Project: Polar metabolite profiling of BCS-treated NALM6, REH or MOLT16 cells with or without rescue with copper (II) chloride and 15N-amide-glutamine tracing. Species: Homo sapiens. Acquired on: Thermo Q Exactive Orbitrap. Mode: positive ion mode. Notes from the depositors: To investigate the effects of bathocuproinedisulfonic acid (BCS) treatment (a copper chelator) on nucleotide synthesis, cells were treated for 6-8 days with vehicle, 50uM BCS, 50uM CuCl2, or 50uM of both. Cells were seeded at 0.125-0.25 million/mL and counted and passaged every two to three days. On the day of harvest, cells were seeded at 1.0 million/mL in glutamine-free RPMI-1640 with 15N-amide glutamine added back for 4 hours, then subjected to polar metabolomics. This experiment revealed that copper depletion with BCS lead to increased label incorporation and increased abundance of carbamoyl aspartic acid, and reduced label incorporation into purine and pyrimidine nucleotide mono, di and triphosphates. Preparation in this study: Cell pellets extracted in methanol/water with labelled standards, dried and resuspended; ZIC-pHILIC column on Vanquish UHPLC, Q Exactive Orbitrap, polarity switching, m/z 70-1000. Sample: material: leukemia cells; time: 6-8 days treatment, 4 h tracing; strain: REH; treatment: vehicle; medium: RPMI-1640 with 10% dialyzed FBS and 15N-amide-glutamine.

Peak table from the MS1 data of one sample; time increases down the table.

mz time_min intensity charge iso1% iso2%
843.941 4.43 3.0e5 - - -
257.090 4.43 2.7e5 - - -
124.051 4.45 3.0e5 - - -
90.108 4.45 2.2e5 - - -
446.002 4.45 2.1e5 - - -
128.034 4.45 1.2e5 - - -
329.004 4.45 1.1e5 - - -
398.010 4.45 1.1e5 - - -
241.155 4.45 1.1e5 - - -
270.053 4.45 1.0e5 - - -
194.093 4.45 1.0e5 - - -
205.109 4.48 1.3e5 - - -
120.056 4.48 1.2e5 - - -
140.118 4.48 1.1e5 - - -
189.114 4.48 1.1e5 - - -
150.066 4.48 1.0e5 - - -
259.091 4.50 3.5e5 - - -
244.081 4.50 2.3e5 - - -
203.056 4.50 2.1e5 - - -
200.184 4.50 1.0e5 - - -
251.185 4.50 9.9e4 - - -
362.079 4.52 2.2e5 - - -
152.118 4.52 1.1e5 - - -
132.066 4.52 9.8e4 - - -
167.101 4.52 9.4e4 - - -
257.185 4.52 8.4e4 - - -
98.048 4.55 1.7e5 - - -
347.107 4.55 1.2e5 - - -
218.103 4.55 1.1e5 - - -
869.938 4.55 1.1e5 - - -
116.071 4.55 9.7e4 - - -
358.367 4.55 8.7e4 - - -
280.074 4.55 7.5e4 - - -
175.098 4.57 2.0e5 - - -
334.112 4.57 1.3e5 - - -
199.145 4.57 1.0e5 - - -
158.045 4.60 2.4e5 - - -
266.059 4.60 1.6e5 - - -
190.050 4.60 1.4e5 - - -
285.107 4.60 8.8e4 - - -
227.048 4.62 5.1e5 - - -
278.086 4.62 3.2e5 - - -
179.082 4.62 2.9e5 - - -
576.004 4.62 2.3e5 - - -
791.962 4.62 2.0e5 - - -
762.587 4.62 1.2e5 - - -
341.043 4.62 8.6e4 - - -
88.022 4.62 8.3e4 - - -
180.066 4.64 2.4e5 - - -
282.053 4.64 2.2e5 - - -
479.032 4.64 1.7e5 - - -
243.043 4.64 1.3e5 - - -
252.097 4.64 1.2e5 - - -
165.996 4.64 9.7e4 - - -
128.107 4.64 9.4e4 - - -
140.034 4.64 9.2e4 - - -
352.319 4.64 8.9e4 - - -
123.100 4.67 9.3e4 - - -
245.095 4.69 1.7e5 - - -
414.227 4.69 1.4e5 - - -
219.057 4.69 9.4e4 - - -
226.017 4.69 8.1e4 - - -
193.090 4.69 8.0e4 - - -
212.038 4.72 1.2e5 - - -
90.547 4.72 9.9e4 - - -
242.066 4.72 8.0e4 - - -
810.003 4.74 3.1e5 - - -
230.113 4.74 2.3e5 - - -
202.091 4.74 1.6e5 - - -
114.103 4.74 1.4e5 - - -
268.074 4.74 1.3e5 - - -
814.970 4.74 1.3e5 - - -
298.048 4.74 1.0e5 - - -
118.065 4.76 1.7e5 - - -
297.064 4.76 8.3e4 - - -
181.061 4.79 9.2e4 - - -
481.048 4.81 8.1e5 - - -
174.057 4.81 1.4e5 - - -
439.063 4.81 8.4e4 - - -
121.084 4.84 3.0e5 - - -
209.056 4.84 1.7e5 - - -
225.069 4.84 1.6e5 - - -
102.128 4.84 1.5e5 - - -
270.053 4.84 1.2e5 - - -
869.938 4.84 1.2e5 - - -
164.101 4.84 9.8e4 - - -
128.107 4.84 9.6e4 - - -
103.054 4.84 9.4e4 - - -
152.108 4.84 9.2e4 - - -
128.101 4.86 6.6e5 - - -
73.076 4.86 6.0e5 - - -
124.082 4.86 4.3e5 - - -
124.051 4.86 3.9e5 - - -
170.093 4.86 3.1e5 - - -
102.066 4.86 2.8e5 - - -
117.066 4.86 2.8e5 - - -
222.097 4.86 2.4e5 - - -
116.082 4.86 2.3e5 - - -
168.077 4.86 1.8e5 - - -
144.113 4.86 1.6e5 - - -
445.945 4.86 1.5e5 - - -
172.108 4.86 1.5e5 - - -
184.108 4.86 1.5e5 - - -
130.061 4.86 1.2e5 - - -
200.103 4.86 1.2e5 - - -
205.109 4.86 1.2e5 - - -
211.119 4.86 1.2e5 - - -
176.106 4.86 1.1e5 - - -
180.077 4.86 1.1e5 - - -
100.087 4.86 1.1e5 - - -
100.039 4.86 1.0e5 - - -
124.094 4.86 1.0e5 - - -
139.061 4.86 9.8e4 - - -
194.093 4.86 9.1e4 - - -
198.186 4.86 9.0e4 - - -
131.049 4.86 9.0e4 - - -
127.098 4.86 9.0e4 - - -
72.068 4.86 8.6e4 - - -
323.086 4.86 8.4e4 - - -
184.061 4.89 3.5e5 - - -
124.093 4.89 1.7e5 - - -
212.103 4.89 1.1e5 - - -
232.119 4.89 1.1e5 - - -
295.048 4.89 9.6e4 - - -
177.077 4.89 9.0e4 - - -
320.022 4.89 8.7e4 - - -
273.108 4.89 8.4e4 - - -
111.081 4.93 2.4e5 - - -
139.074 4.96 5.8e5 - - -
319.019 4.96 5.8e5 - - -
187.181 4.96 1.3e5 - - -
149.060 4.96 1.2e5 - - -
413.775 4.96 1.1e5 - - -
156.113 4.96 9.6e4 - - -
544.034 4.98 7.5e5 1 27 -
99.079 4.98 4.0e5 - - -
413.959 4.98 1.7e5 - - -
809.895 4.98 1.3e5 - - -
90.547 4.98 1.2e5 - - -
572.085 4.98 1.1e5 - - -
168.066 5.01 9.4e5 1 9 -
211.054 5.01 2.6e5 - - -
182.045 5.01 1.9e5 - - -
145.097 5.01 1.2e5 - - -
234.061 5.01 1.1e5 - - -
103.039 5.01 1.0e5 - - -
273.119 5.01 1.0e5 - - -
172.072 5.01 9.0e4 - - -
173.202 5.01 7.6e4 - - -
185.056 5.03 1.4e5 - - -
241.064 5.05 4.4e5 - - -
149.064 5.05 4.1e5 - - -
173.038 5.05 2.1e5 - - -
150.055 5.05 1.8e5 - - -
183.124 5.05 1.1e5 - - -
414.979 5.05 1.0e5 - - -
266.022 5.05 9.3e4 - - -
310.110 5.05 7.9e4 - - -
308.096 5.08 1.1e5 - - -
124.091 5.10 5.5e5 - - -
187.080 5.13 3.7e5 - - -
612.997 5.13 3.1e5 - - -
610.980 5.13 2.0e5 - - -
206.066 5.13 1.9e5 - - -
430.000 5.13 1.7e5 - - -
200.002 5.13 1.4e5 - - -
565.998 5.13 1.3e5 - - -
394.014 5.13 9.9e4 - - -
569.009 5.13 9.7e4 - - -
257.022 5.13 8.9e4 - - -
810.595 5.13 8.1e4 - - -
157.061 5.15 9.1e5 - - -
336.022 5.15 5.3e5 - - -
184.007 5.15 3.6e5 - - -
382.999 5.15 3.6e5 - - -
413.967 5.15 3.3e5 - - -
429.015 5.15 2.7e5 - - -
414.228 5.15 1.9e5 - - -
396.978 5.15 1.7e5 - - -
395.993 5.15 1.6e5 - - -
439.063 5.15 1.3e5 - - -
452.021 5.15 1.2e5 - - -
102.091 5.15 8.5e4 - - -
455.032 5.18 8.1e5 1 18 -
153.042 5.18 6.5e5 - - -
367.004 5.18 6.2e5 - - -
406.015 5.18 5.9e5 1 17 -
581.009 5.18 2.7e5 - - -
424.026 5.18 2.5e5 - - -
346.978 5.18 2.5e5 - - -
366.984 5.18 1.8e5 - - -
181.991 5.18 1.8e5 - - -
459.028 5.18 1.7e5 - - -
426.005 5.18 1.6e5 - - -
243.043 5.18 1.5e5 - - -
298.048 5.18 1.3e5 - - -
401.984 5.18 1.2e5 - - -
274.103 5.18 1.2e5 - - -
122.006 5.18 1.2e5 - - -
422.010 5.18 1.1e5 - - -
